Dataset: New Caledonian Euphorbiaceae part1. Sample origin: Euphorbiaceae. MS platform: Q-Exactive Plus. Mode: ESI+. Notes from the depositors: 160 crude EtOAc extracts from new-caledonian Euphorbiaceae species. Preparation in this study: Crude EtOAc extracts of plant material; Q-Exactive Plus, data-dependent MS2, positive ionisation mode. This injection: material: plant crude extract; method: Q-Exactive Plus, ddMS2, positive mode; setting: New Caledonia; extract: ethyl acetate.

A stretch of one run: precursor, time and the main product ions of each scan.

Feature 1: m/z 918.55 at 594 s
547.237=9999
503.248=9940
607.258=8442
538.261=8105
565.248=6459
537.256=6240
641.262=5141
535.236=4135
549.255=3955
597.236=3689

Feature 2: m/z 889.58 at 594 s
532.242=9999
550.253=9921
610.274=8974
504.248=8759
549.248=6840
592.264=6288
503.243=6074
531.239=5991
560.237=5790
551.258=4721

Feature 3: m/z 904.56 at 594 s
565.243=9999
566.248=9926
519.240=9662
520.243=8603
547.233=7416
537.253=7026
503.246=6650
492.205=5239
538.258=4960
504.254=4956

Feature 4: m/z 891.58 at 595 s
551.256=9999
533.246=7861
611.276=7851
505.252=7846
552.259=7177
550.252=6562
504.247=6176
612.279=5952
593.267=5781
534.249=5703

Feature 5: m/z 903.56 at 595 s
565.245=9999
519.240=9106
503.249=5908
547.234=5795
537.253=4880
566.249=4851
491.201=4624
492.208=4043
531.239=3906
520.245=3857

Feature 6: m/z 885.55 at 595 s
547.234=9999
503.244=8359
607.255=3676
579.261=2937
501.229=2240
549.250=2120
548.240=1721
521.259=1398
475.209=1261
534.226=1222

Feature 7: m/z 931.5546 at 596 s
547.235=9999
565.288=8139
607.257=5786
537.253=4152
566.293=4035
503.249=3598
575.229=3525
519.242=2871
625.267=2861
635.251=2751

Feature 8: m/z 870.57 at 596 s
533.257=9999
593.278=9359
592.270=3491
459.219=1717
519.240=880
460.226=770
531.241=717
532.248=460
492.254=416
461.234=327

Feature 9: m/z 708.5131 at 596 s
495.268=9999
439.205=4873
496.271=2583
551.331=1205
440.209=1139
383.142=1108
57.071=541
552.334=374
497.275=345
384.145=242

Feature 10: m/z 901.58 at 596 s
531.242=9999
559.232=4448
503.251=4013
529.226=3908
515.247=3164
579.299=2968
549.253=2406
485.237=2352
605.280=2186
565.247=2151

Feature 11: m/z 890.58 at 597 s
550.252=9999
551.257=9770
532.242=9242
504.247=8651
533.245=8471
611.277=7875
505.251=7089
610.273=6669
593.266=5795
560.237=5624

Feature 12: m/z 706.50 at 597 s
495.266=9999
439.203=5068
496.269=1432
383.140=1203
551.328=1116
440.207=511
57.071=487
327.077=171
552.333=171

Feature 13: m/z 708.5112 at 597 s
495.266=9999
439.203=5444
496.269=5073
440.207=2157
383.140=1528
551.329=1206
57.071=802
552.332=740
497.272=662
384.145=372

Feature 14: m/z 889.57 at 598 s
550.254=9999
532.243=9862
610.275=8280
504.248=7646
549.249=6835
592.264=6020
531.240=5947
560.238=5883
503.245=5375
551.259=4873

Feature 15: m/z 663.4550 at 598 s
439.204=9999
495.267=9003
383.141=4453
57.071=1393
496.270=1164
440.207=970
327.078=797
384.145=421
551.328=292
663.463=235

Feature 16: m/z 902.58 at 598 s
531.240=9999
532.243=5185
559.233=4587
503.246=4091
515.245=3571
560.236=2964
549.251=2844
485.234=2457
550.255=2095
565.245=1850

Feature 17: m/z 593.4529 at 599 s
593.452=9999
533.253=2739
534.259=770
460.221=540
461.233=400
327.158=166
310.310=160
311.294=131
81.070=123
473.232=117

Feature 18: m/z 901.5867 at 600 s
531.240=9999
559.234=4777
503.245=3398
515.245=3093
549.250=2854
485.234=2095
532.244=1975
605.277=1880
521.257=1291
550.255=1116

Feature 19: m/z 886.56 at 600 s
531.239=9999
549.250=9325
503.245=9193
609.271=7992
591.260=6352
559.234=5629
521.259=3991
515.245=3130
475.212=2907
548.241=2807

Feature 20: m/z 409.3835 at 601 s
95.086=9999
109.101=7162
137.132=6284
81.070=5434
121.101=4126
123.117=3662
135.117=2900
149.133=2888
107.086=2724
161.132=2053

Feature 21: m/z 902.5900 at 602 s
531.239=9999
532.242=5756
559.233=4394
503.244=3501
515.244=2888
560.236=2707
549.248=2539
485.233=2527
504.249=1929
516.248=1802

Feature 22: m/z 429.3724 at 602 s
165.091=9999
57.071=1770
163.111=1719
71.086=1662
205.122=1284
177.091=1250
191.106=1180
149.096=1047
164.083=962
95.086=718

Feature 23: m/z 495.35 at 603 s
336.803=9999
318.792=9931
317.209=3366
308.807=2749
285.815=2361
325.810=1933
319.796=1555
226.894=1373
337.804=1318
381.799=1246

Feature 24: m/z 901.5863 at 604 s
531.239=9999
559.234=4660
503.245=3213
515.244=2881
549.248=2612
485.234=2052
605.276=1936
532.243=1908
548.240=1181
550.255=1079

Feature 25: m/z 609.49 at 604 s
165.091=9999
181.122=1411
111.044=1295
203.107=747
163.111=612
217.122=494
135.117=453
95.086=412
166.094=405
205.122=359

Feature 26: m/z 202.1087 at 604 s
161.082=9999
120.056=1629
202.110=1261
93.045=598
179.093=519
162.086=482
121.064=417
79.029=416
145.101=392
134.071=334

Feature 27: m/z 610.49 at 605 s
165.091=9999
111.044=1019
166.094=1016
181.122=960
217.122=633
203.106=571
163.111=457
57.071=356
205.122=319
95.086=313

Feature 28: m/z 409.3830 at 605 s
95.086=9999
109.101=8061
137.132=5092
81.070=4902
121.101=3725
123.117=3708
135.117=3083
149.132=2810
107.086=2433
69.070=2258

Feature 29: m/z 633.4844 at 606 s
633.484=9999
204.112=8764
147.041=1883
367.187=1680
205.115=1209
121.101=472
451.353=441
93.070=383
203.105=334
330.261=316

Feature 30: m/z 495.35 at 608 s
318.792=9999
336.803=9867
63.998=5688
308.807=2462
325.811=2085
319.797=1965
285.817=1908
208.884=1394
317.209=852
359.818=790

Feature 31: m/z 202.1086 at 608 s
161.082=9999
120.056=1770
202.110=1496
179.092=664
79.029=590
93.045=583
162.089=438
134.071=390
119.060=326
68.050=303

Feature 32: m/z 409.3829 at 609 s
95.086=9999
109.101=8251
81.070=4726
123.117=4028
137.132=3996
121.101=3215
69.070=2978
63.962=2939
135.117=2842
149.132=2632

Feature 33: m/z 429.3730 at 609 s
165.091=9999
57.070=1683
191.106=1445
71.086=1340
177.091=1334
205.122=1313
163.112=1168
164.083=998
149.096=898
81.070=637

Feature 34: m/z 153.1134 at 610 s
153.113=9999
112.087=7411
136.087=5312
95.061=2812
111.092=2697
110.072=1633
70.066=1337
109.076=1291
111.080=1153
68.050=1099

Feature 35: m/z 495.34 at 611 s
336.802=9999
318.792=9672
308.807=2325
325.810=1894
319.797=1559
381.799=1537
285.815=1483
317.209=1468
495.346=1401
291.805=1296

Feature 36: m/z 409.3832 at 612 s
95.086=9999
109.101=8432
81.070=4819
137.132=4148
123.117=3938
121.101=3571
107.086=3193
135.117=3069
163.148=3003
149.132=2517

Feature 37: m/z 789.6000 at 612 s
393.224=9999
333.203=1908
394.227=1023
789.597=573
235.130=281
81.070=248
95.086=236
147.116=203
107.086=192
109.101=187

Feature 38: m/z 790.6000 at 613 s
393.224=9999
394.227=2629
333.203=2202
335.219=1393
395.238=954
235.130=951
64.085=639
195.099=535
334.207=462
790.600=379

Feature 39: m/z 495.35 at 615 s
336.803=9999
318.792=8998
308.807=2459
325.811=2198
285.816=1976
363.791=1802
495.343=1778
226.893=1431
317.208=1410
291.805=1395

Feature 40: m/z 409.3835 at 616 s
95.086=9999
109.101=7846
137.132=5297
81.070=5288
123.117=4055
121.101=3623
149.132=2929
135.117=2688
107.086=2544
163.148=2376

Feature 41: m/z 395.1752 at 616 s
98.097=9999
311.117=5224
182.154=1538
312.121=515
81.070=429
99.100=328
57.071=321
147.117=296
95.086=292
145.101=254

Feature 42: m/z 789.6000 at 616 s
393.224=9999
333.203=3979
235.130=1141
394.226=1000
789.599=701
81.070=634
334.206=523
95.086=423
109.101=391
147.117=323

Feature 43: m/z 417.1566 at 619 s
417.156=9999
98.097=2118
182.153=860
151.075=853
150.067=490
236.009=356
191.106=264
153.054=193
336.169=104
297.279=92

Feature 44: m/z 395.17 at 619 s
98.097=9999
311.117=5673
182.154=1743
64.051=511
95.086=494
312.121=421
57.071=412
159.117=364
81.070=338
69.070=320

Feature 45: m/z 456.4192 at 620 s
456.423=9999
81.070=2077
60.045=1110
107.085=587
95.086=572
93.070=530
70.066=528
109.101=493
397.380=405
147.117=396

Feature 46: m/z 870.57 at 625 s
533.254=9999
593.275=5722
592.267=3632
459.217=1828
519.239=1017
460.224=748
531.238=680
532.245=548
492.251=398
461.231=395

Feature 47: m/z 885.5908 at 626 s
533.254=9999
607.291=7900
606.283=2627
534.258=2247
608.293=1701
547.234=1410
535.272=1361
459.216=1279
64.006=1158
532.244=577

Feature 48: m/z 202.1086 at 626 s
161.082=9999
120.056=1825
202.109=1420
93.045=609
179.093=567
79.030=496
121.063=445
162.086=381
119.061=366
134.071=348

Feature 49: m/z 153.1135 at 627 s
153.113=9999
112.087=9735
136.087=6767
111.092=3288
95.061=3003
110.072=2059
70.066=1885
111.080=1531
85.077=1440
109.076=1139

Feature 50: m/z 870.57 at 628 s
533.255=9999
593.276=5786
592.268=3525
459.218=1693
519.239=873
460.225=814
531.240=646
532.245=464
492.253=447
461.232=413

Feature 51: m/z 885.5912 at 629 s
533.255=9999
607.292=8168
606.285=2505
534.260=1828
608.298=1474
535.273=1313
459.216=1095
547.234=931
460.223=665
503.243=411

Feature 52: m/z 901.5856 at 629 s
531.240=9999
549.250=7909
503.244=7416
623.286=5205
559.234=4873
521.254=3796
550.256=3667
605.276=3652
515.242=2898
475.214=2624

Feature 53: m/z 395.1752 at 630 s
98.097=9999
311.117=5097
182.154=1521
312.121=423
81.070=348
109.101=253
147.117=244
57.071=220
95.086=139
107.086=138

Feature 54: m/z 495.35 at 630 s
318.792=9999
336.802=9423
308.808=2815
325.811=2108
285.816=2086
226.894=1501
291.805=1477
363.789=1385
381.800=1355
319.796=1267

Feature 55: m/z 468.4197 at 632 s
81.070=9999
69.071=7314
95.086=6152
84.081=5175
64.032=4487
109.101=3186
468.426=2802
67.055=2734
135.117=2214
107.086=2145

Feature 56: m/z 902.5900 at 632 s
549.249=9999
531.239=9672
503.244=8290
550.254=5756
532.242=5390
623.287=4736
504.248=4397
559.235=4257
521.256=3364
560.237=3310

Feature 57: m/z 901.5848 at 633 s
531.239=9999
549.250=9550
503.245=9115
559.234=5825
623.286=4565
550.255=4130
605.277=3808
521.256=3579
515.245=3349
475.211=3191

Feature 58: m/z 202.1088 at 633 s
161.082=9999
120.056=1462
202.109=1229
64.015=757
179.092=638
79.030=519
162.088=484
93.045=457
134.071=450
121.064=441

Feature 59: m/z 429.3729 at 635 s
165.091=9999
163.112=1830
57.071=1598
205.122=1371
164.083=1304
177.091=1278
71.086=1216
191.107=1026
95.086=968
311.293=860

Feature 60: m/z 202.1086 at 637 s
161.082=9999
120.056=1626
202.109=1330
93.045=532
179.092=520
79.030=500
162.087=467
121.064=445
119.061=417
134.071=310
